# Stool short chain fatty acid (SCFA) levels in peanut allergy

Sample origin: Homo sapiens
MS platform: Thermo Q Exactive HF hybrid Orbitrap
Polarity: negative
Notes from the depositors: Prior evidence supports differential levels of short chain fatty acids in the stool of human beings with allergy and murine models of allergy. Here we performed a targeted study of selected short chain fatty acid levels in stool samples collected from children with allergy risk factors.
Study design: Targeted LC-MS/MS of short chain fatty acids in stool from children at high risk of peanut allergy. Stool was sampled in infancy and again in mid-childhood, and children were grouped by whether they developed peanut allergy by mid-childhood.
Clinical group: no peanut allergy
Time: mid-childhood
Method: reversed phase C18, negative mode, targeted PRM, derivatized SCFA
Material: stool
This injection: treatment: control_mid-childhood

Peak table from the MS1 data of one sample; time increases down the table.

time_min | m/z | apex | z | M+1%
8.96 | 174.0301 | 5.6e4 | - | -
8.96 | 165.0297 | 5.2e4 | - | -
8.97 | 187.0731 | 8.9e4 | - | -
8.99 | 165.9782 | 1.2e5 | - | -
8.99 | 187.0731 | 7.6e4 | - | -
9.06 | 187.0733 | 8.0e4 | - | -
9.08 | 401.1218 | 8.6e4 | - | -
9.09 | 205.9363 | 5.2e4 | - | -
9.13 | 215.1285 | 1.5e5 | - | -
9.18 | 260.0902 | 5.6e4 | - | -
9.19 | 187.0732 | 9.9e4 | - | -
9.28 | 203.9390 | 1.1e5 | - | -
9.30 | 187.0730 | 6.7e4 | - | -
9.33 | 236.1039 | 1.1e6 | - | -
9.37 | 245.0918 | 3.4e5 | - | -
9.37 | 242.1763 | 2.2e5 | - | -
9.37 | 230.1687 | 5.3e4 | - | -
9.38 | 187.0733 | 1.3e5 | - | -
9.38 | 329.1930 | 1.1e5 | - | -
9.38 | 252.0739 | 5.2e4 | - | -
9.39 | 246.0995 | 2.9e5 | - | -
9.39 | 233.0871 | 7.2e4 | - | -
9.39 | 284.1154 | 6.5e4 | - | -
9.39 | 180.0519 | 6.2e4 | - | -
9.39 | 202.0386 | 6.1e4 | - | -
9.39 | 184.0277 | 5.9e4 | - | -
9.39 | 150.0299 | 5.6e4 | - | -
9.39 | 185.0576 | 5.4e4 | - | -
9.40 | 228.1591 | 6.6e4 | - | -
9.40 | 185.0560 | 6.3e4 | - | -
9.40 | 188.0226 | 6.2e4 | - | -
9.40 | 305.1005 | 6.1e4 | - | -
9.40 | 198.0515 | 5.9e4 | - | -
9.41 | 245.1603 | 5.3e7 | 1 | 12
9.41 | 246.1577 | 5.7e5 | 1 | 13
9.41 | 229.1654 | 5.3e5 | - | -
9.41 | 491.3288 | 2.4e5 | - | -
9.41 | 297.1135 | 1.2e5 | - | -
9.41 | 291.1662 | 1.2e5 | - | -
9.41 | 277.0094 | 6.0e4 | - | -
